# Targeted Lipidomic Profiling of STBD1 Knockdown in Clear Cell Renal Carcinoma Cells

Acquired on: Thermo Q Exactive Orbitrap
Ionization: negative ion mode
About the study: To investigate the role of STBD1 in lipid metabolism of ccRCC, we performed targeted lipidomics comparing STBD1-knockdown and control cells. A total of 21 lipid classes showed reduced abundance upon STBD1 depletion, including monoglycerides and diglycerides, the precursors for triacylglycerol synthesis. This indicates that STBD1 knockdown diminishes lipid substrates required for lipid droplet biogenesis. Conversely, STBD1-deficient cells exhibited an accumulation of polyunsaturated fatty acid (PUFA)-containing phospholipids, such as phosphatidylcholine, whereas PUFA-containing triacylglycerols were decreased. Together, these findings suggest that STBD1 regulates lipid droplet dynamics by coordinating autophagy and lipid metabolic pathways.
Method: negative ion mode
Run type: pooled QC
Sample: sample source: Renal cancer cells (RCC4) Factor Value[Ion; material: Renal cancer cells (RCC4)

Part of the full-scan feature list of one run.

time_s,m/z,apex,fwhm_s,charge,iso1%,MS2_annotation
4,324.8462,3.6e5,10,-,-,
7,224.9085,5.6e5,11,-,-,
9,214.8796,2.8e5,14,-,-,
17,207.8364,3.1e5,6,-,-,
17,205.8393,2.8e5,6,-,-,
22,225.7981,2.1e5,26,-,-,
25,242.9057,3.1e5,22,1,27,
27,215.8456,3.8e5,22,-,-,
28,200.8512,1.4e6,21,-,-,
28,443.8236,6.0e5,19,1,27,
28,300.7844,5.7e5,19,-,-,
28,201.8488,3.6e5,21,-,-,
28,401.8809,2.3e5,19,-,-,
30,200.8584,6.0e6,22,-,-,
30,258.9007,2.0e6,22,-,-,
30,417.8760,1.4e6,17,1,39,
30,299.7765,9.5e5,19,1,33,
30,259.9006,5.1e5,22,1,9,
30,202.8571,4.1e5,22,-,-,
30,567.8296,3.3e5,19,1,47,
30,312.8364,2.4e5,21,-,-,
30,256.9062,2.4e5,22,1,17,
36,201.8586,1.5e6,22,-,-,
36,222.8405,2.2e5,22,-,-,
38,415.8816,2.0e5,19,-,-,
39,340.9403,7.1e5,21,1,26,
43,319.8173,6.0e5,6,-,-,
43,321.8143,4.7e5,6,-,-,
43,261.7752,2.8e5,6,-,-,
44,212.9104,1.4e6,6,-,-,
44,216.8534,6.0e5,5,-,-,
44,234.8196,4.9e5,6,-,-,
44,606.0750,3.9e5,11,-,-,
44,236.8167,2.1e5,6,-,-,
46,267.0736,3.1e7,4,1,12,
46,243.0621,8.1e6,4,-,-,
46,268.0705,4.6e5,4,-,-,
46,242.0797,4.3e5,6,-,-,
46,214.0482,4.2e5,6,-,-,
46,244.1300,2.7e5,4,-,-,
47,335.0612,1.8e6,4,1,11,
47,238.9315,1.3e6,4,-,-,
47,289.0680,7.8e5,6,-,-,
47,403.0474,7.6e5,4,-,-,
47,248.0539,6.1e5,4,-,-,
47,333.0929,6.0e5,4,1,11,
47,225.0612,5.7e5,4,-,-,
47,367.1052,3.2e5,6,-,-,
47,225.9861,3.0e5,4,-,-,
47,302.1012,2.7e5,9,-,-,
47,201.1240,2.2e5,4,-,-,
49,248.9605,3.5e6,6,-,-,
49,277.0737,3.0e6,5,-,-,
49,213.0490,8.1e5,6,-,-,
49,276.0775,7.0e5,5,-,-,
49,201.0376,6.6e5,5,-,-,
49,468.8969,5.1e5,6,-,-,
49,292.9871,3.6e5,5,-,-,
49,360.9748,2.9e5,5,-,-,
49,229.1555,2.5e5,6,-,-,
49,526.8555,2.4e5,5,-,-,
50,270.9893,4.4e5,6,-,-,
50,332.9222,4.3e5,6,-,-,
50,264.9346,2.8e5,6,-,-,
50,226.9627,2.8e5,6,-,-,
50,447.1348,2.1e5,6,-,-,
52,243.9680,1.9e6,8,-,-,
57,242.1762,5.0e5,11,1,17,
58,420.2510,1.7e6,6,1,24,
58,534.2284,1.2e6,8,1,39,
58,374.2453,1.0e6,6,1,27,
58,457.2451,3.6e5,6,1,23,
58,251.0598,2.6e5,6,-,-,
58,568.1414,2.1e5,8,1,46,
60,265.1481,4.7e6,8,1,12,
60,513.1226,1.7e6,10,1,38,
60,459.2031,8.7e5,7,1,30,
60,835.3887,7.2e5,7,1,53,
60,449.1741,3.7e5,8,1,22,
60,309.1714,2.9e5,8,1,19,
60,558.1199,2.4e5,8,1,30,
61,293.1762,4.9e6,6,1,18,C17H25O4-
61,431.1844,1.7e6,6,1,23,
61,236.1053,9.7e5,6,1,12,
61,221.1545,6.3e5,6,1,14,C14H21O2-
61,372.1849,3.5e5,5,1,13,
63,356.9146,2.0e6,11,1,25,
63,239.1288,3.8e5,6,-,-,
63,325.0788,3.0e5,6,-,-,
63,393.1016,2.5e5,6,-,-,
63,238.8147,2.4e5,10,-,-,
65,340.9405,9.2e5,24,1,23,
65,354.9201,2.3e5,11,1,20,
68,666.0605,1.2e6,14,1,47,
73,200.8586,1.4e6,31,-,-,
74,258.9010,4.6e5,31,-,-,
74,201.8587,3.3e5,31,-,-,
76,325.1847,2.5e5,10,1,21,
78,653.3023,2.4e5,16,1,36,
82,524.2789,2.1e5,8,1,31,LPE 22:6; C27H44NO7P [M-H]-
